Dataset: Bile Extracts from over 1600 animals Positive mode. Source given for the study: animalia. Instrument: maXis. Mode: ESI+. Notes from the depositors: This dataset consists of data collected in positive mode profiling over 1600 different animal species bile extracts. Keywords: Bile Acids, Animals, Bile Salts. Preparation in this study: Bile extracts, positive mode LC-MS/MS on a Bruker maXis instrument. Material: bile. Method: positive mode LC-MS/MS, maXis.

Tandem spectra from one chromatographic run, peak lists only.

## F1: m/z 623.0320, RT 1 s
125.9938:38 245.9369:35 269.9396:49 287.9488:35 289.9439:78 290.9312:47 311.9514:44 329.9581:37 331.9516:129 349.9564:37 351.9606:76 352.9413:40 353.9514:48 393.9709:227 395.9669:46 413.9767:132 415.9728:128 455.9876:185 457.9799:60 475.9955:209 477.9907:377 478.9891:58 539.8748:37 540.0060:999 541.0128:123 558.0165:330 623.0349:901

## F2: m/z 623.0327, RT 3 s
204.9725:39 269.9384:42 289.9437:77 290.9322:52 291.9395:50 329.9570:47 331.9542:106 333.9459:43 351.9591:127 353.9555:46 373.9660:48 393.9695:236 395.9678:51 413.9742:181 415.9701:153 455.9863:189 457.9856:75 475.9883:189 477.9898:400 478.9832:55 540.0062:994 541.0092:142 558.0162:358 559.0191:42 623.0312:999

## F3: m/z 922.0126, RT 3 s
287.1459:25 301.1361:30 334.8873:24 527.0493:24 643.9933:25 922.0209:999

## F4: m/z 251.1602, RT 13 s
110.0648:36 114.0925:94 154.0586:49 154.0869:183 155.0903:39 156.1013:42 166.0438:36 168.0821:36 180.0963:44 181.0477:32 188.9617:32 190.9934:37 192.0001:55 198.1131:876 199.1195:109 202.0555:35 215.1393:111 216.1264:999 216.9510:36 217.0873:45 217.1158:76 218.9797:62 232.0058:36 233.1478:44 234.1302:70 235.0793:33 247.0795:38 251.1586:72

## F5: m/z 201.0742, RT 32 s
95.0648:67 100.0447:102 100.0772:999 101.0803:99 107.0672:132 108.0697:90 109.0807:244 110.0609:76 112.0592:78 112.0754:71 116.0734:81 120.0864:92 121.0819:92 125.0711:87 129.0718:96 133.0768:113 134.0785:117 135.0967:175 137.0742:224 137.1043:66 138.0841:80 139.0934:79 145.0797:108 149.0245:124 155.0813:78 161.0420:67 163.0866:107 199.1195:84

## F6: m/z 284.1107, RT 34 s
99.0954:78 114.0701:56 120.0851:210 122.0585:53 137.0735:81 140.0696:68 150.0788:759 151.0770:87 152.0566:262 173.0930:56 176.0780:60 185.0383:72 188.0828:92 194.0795:257 194.1421:59 195.1142:202 195.1550:111 201.1053:94 209.1293:130 215.1050:70 225.0924:52 228.1029:66 240.1075:74 248.0825:70 266.0885:61 267.1136:78 282.1842:68 284.1108:999

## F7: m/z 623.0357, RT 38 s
125.9945:36 247.9359:41 269.9443:60 280.0653:36 280.0919:57 287.9470:47 289.9355:38 309.9545:44 331.9479:143 333.9520:73 351.9626:94 352.9560:51 371.9723:42 373.9661:49 391.9738:36 393.9715:204 413.9738:164 414.9767:38 415.9673:177 455.9829:217 457.9835:84 475.9967:172 477.9883:373 478.9994:48 540.0067:999 541.0073:138 558.0145:293 623.0328:773

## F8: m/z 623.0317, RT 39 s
125.9912:77 245.9386:40 248.9854:39 269.9416:65 289.9383:43 291.9403:43 329.9554:56 331.9548:123 333.9451:41 351.9505:74 352.9472:44 353.9561:52 373.9548:57 393.9722:203 395.9666:52 411.9706:41 413.9263:55 413.9689:153 415.9728:139 455.9826:210 457.9819:45 475.9898:244 477.9884:379 478.9949:53 540.0049:999 541.0074:128 558.0132:323 623.0278:880

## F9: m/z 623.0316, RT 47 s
269.9380:69 287.9468:54 289.9431:62 290.9279:45 291.9411:62 309.9507:46 311.9464:52 331.9532:126 333.9470:42 349.9636:43 351.9606:89 353.9578:66 371.9650:37 393.9698:246 395.9697:40 413.9775:150 415.9657:129 416.9657:37 455.9859:219 457.9809:73 475.9963:229 477.9889:426 478.9872:48 540.0068:999 541.0106:131 558.0181:333 559.0162:40 623.0320:756

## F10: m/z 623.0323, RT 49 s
245.9330:35 287.9460:45 289.9461:78 290.9331:35 291.9377:46 329.9576:49 331.9522:119 333.9490:34 349.9658:33 351.9561:82 353.9507:58 391.9698:38 393.9702:223 395.9641:42 413.9767:139 415.9742:135 416.9655:39 455.9872:191 457.9785:75 475.9953:223 477.9887:359 478.9793:59 540.0072:999 541.0115:126 558.0150:303 559.0228:65 623.0320:938

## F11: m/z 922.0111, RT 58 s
130.0499:37 236.0827:37 301.1268:180 321.1526:39 412.0865:37 419.2455:41 482.2076:40 502.0975:44 511.9524:38 922.0109:999

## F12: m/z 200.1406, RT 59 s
99.0467:67 100.0791:123 108.0554:53 109.0678:81 110.0684:58 111.0415:53 114.0693:999 120.0489:44 132.0361:44 136.0808:132 138.0629:44 139.0524:88 142.0851:53 145.9540:45 155.0864:53 173.0779:49 174.1096:57 198.1056:55
